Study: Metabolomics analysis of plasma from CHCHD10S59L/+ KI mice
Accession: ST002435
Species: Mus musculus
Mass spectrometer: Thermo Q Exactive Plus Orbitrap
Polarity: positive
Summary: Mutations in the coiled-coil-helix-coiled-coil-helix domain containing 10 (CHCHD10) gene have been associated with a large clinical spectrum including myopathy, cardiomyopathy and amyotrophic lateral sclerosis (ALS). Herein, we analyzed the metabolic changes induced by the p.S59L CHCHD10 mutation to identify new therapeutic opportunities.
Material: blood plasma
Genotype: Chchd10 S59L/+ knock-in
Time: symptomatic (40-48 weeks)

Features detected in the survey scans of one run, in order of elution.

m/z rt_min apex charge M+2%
195.123 1.63 3.5e5 - -
518.397 1.63 2.7e5 - -
127.112 1.63 2.6e5 - -
375.179 1.64 1.7e6 1 -
321.218 1.64 1.3e6 1 -
156.139 1.64 9.1e5 - -
255.171 1.64 7.0e5 - -
174.055 1.64 6.5e5 - -
532.376 1.64 4.3e5 - -
125.016 1.64 3.9e5 - -
370.271 1.64 3.8e5 - -
261.186 1.64 3.6e5 - -
436.282 1.64 3.4e5 - -
222.113 1.64 2.6e5 - -
397.161 1.64 1.3e6 1 30
152.107 1.64 1.2e6 - -
402.298 1.64 1.2e6 1 -
289.181 1.64 1.1e6 1 -
340.213 1.64 9.8e5 - -
283.202 1.64 9.0e5 1 -
326.217 1.64 9.0e5 - -
237.160 1.64 8.4e5 - -
138.128 1.64 8.2e5 - -
311.198 1.64 5.8e5 - -
207.058 1.64 5.7e5 - -
139.112 1.64 4.9e5 - -
166.123 1.64 4.8e5 - -
465.353 1.64 4.8e5 - -
466.366 1.64 4.4e5 - -
308.187 1.64 4.2e5 - -
374.303 1.64 3.9e5 - -
358.271 1.64 3.7e5 - -
269.187 1.64 3.6e5 - -
233.186 1.64 3.5e5 - -
225.087 1.64 3.4e5 - -
486.297 1.64 3.2e5 - -
198.113 1.64 3.0e5 - -
528.366 1.64 2.9e5 - -
450.298 1.64 2.6e5 - -
359.255 1.65 5.3e5 - -
